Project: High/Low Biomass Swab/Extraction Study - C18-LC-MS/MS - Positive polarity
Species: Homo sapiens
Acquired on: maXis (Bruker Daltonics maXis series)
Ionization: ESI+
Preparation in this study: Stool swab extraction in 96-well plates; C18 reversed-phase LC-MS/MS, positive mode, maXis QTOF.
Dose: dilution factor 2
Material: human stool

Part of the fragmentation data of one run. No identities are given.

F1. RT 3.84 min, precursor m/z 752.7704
1) peak 255.0878 46
2) peak 311.1068 38
3) peak 353.1201 45
4) peak 366.1246 76
5) peak 379.1291 67
6) peak 392.1337 39
7) peak 446.1649 100
8) peak 446.6665 57
9) peak 447.6528 46
10) peak 488.6797 55
11) peak 489.1805 44
12) peak 743.7673 78
13) peak 744.2684 90
14) peak 744.7696 40

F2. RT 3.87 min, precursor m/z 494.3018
1) peak 80.0547 16
2) peak 87.0447 9
3) peak 89.0602 62
4) peak 102.0674 48
5) peak 111.0720 6
6) peak 124.0803 22
7) peak 133.0855 100
8) peak 134.0890 5
9) peak 146.0929 6
10) peak 177.1114 27
11) peak 491.2605 4
12) peak 491.7607 5

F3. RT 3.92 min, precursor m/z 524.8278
1) peak 80.0547 7
2) peak 87.0446 7
3) peak 89.0604 51
4) peak 102.0674 33
5) peak 111.0724 5
6) peak 124.0799 23
7) peak 131.0696 4
8) peak 133.0860 100
9) peak 134.0882 5
10) peak 146.0932 6
11) peak 155.0977 5
12) peak 177.1114 35
13) peak 221.1373 7

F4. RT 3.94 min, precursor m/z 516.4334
1) peak 80.0729 20
2) peak 87.0640 10
3) peak 89.0807 55
4) peak 102.0908 54
5) peak 111.0980 7
6) peak 124.1084 36
7) peak 131.0996 5
8) peak 133.1162 100
9) peak 134.1185 5
10) peak 146.1267 5
11) peak 177.1520 26
12) peak 180.1423 9

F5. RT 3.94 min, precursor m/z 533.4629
1) peak 80.0730 5
2) peak 87.0646 6
3) peak 89.0807 42
4) peak 102.0909 28
5) peak 124.1084 17
6) peak 133.1161 100
7) peak 134.1191 6
8) peak 144.1091 7
9) peak 146.1262 6
10) peak 155.1336 8
11) peak 177.1519 47
12) peak 199.1693 7
13) peak 221.1878 16
14) peak 265.2237 4

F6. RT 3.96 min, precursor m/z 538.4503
1) peak 80.0727 11
2) peak 87.0641 6
3) peak 89.0806 49
4) peak 102.0908 40
5) peak 111.0972 5
6) peak 124.1086 31
7) peak 131.0994 5
8) peak 133.1163 100
9) peak 134.1195 7
10) peak 146.1263 6
11) peak 177.1521 34
12) peak 221.1879 5
13) peak 535.4081 9
14) peak 535.9104 9

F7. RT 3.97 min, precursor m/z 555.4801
1) peak 80.0731 7
2) peak 87.0643 5
3) peak 89.0808 38
4) peak 102.0909 24
5) peak 124.1087 19
6) peak 131.0999 5
7) peak 133.1165 100
8) peak 134.1192 5
9) peak 144.1090 6
10) peak 146.1264 9
11) peak 155.1342 9
12) peak 177.1522 52
13) peak 199.1697 7
14) peak 221.1887 15

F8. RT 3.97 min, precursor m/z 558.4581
1) peak 87.0643 6
2) peak 89.0805 36
3) peak 102.0909 18
4) peak 124.1083 16
5) peak 133.1163 100
6) peak 134.1198 7
7) peak 144.1093 16
8) peak 155.1335 8
9) peak 166.1268 7
10) peak 177.1520 54
11) peak 178.1549 6
12) peak 188.1446 7
13) peak 199.1701 6
14) peak 221.1879 23

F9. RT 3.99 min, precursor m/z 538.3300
1) peak 80.0549 10
2) peak 87.0445 8
3) peak 89.0605 54
4) peak 102.0678 44
5) peak 111.0725 4
6) peak 124.0802 28
7) peak 131.0703 4
8) peak 133.0862 100
9) peak 134.0886 5
10) peak 146.0933 8
11) peak 177.1116 26

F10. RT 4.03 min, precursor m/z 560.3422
1) peak 80.0550 14
2) peak 87.0447 10
3) peak 89.0605 50
4) peak 102.0676 49
5) peak 111.0720 6
6) peak 124.0801 38
7) peak 131.0697 5
8) peak 133.0860 100
9) peak 134.0887 6
10) peak 146.0926 10
11) peak 155.0979 6
12) peak 177.1112 37
13) peak 221.1370 5

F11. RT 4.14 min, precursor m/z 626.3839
1) peak 80.0550 14
2) peak 87.0446 13
3) peak 89.0610 40
4) peak 102.0679 50
5) peak 111.0725 5
6) peak 124.0806 40
7) peak 131.0701 6
8) peak 133.0868 100
9) peak 134.0891 7
10) peak 146.0934 14
11) peak 155.0986 11
12) peak 177.1120 48
13) peak 199.1245 5
14) peak 221.1378 7

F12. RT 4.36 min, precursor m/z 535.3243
1) peak 80.0547 17
2) peak 87.0446 11
3) peak 89.0608 49
4) peak 102.0680 59
5) peak 111.0722 7
6) peak 117.0904 5
7) peak 124.0805 37
8) peak 131.0700 5
9) peak 133.0863 100
10) peak 134.0893 6
11) peak 146.0935 10
12) peak 155.0986 5
13) peak 177.1117 35
14) peak 221.1375 4
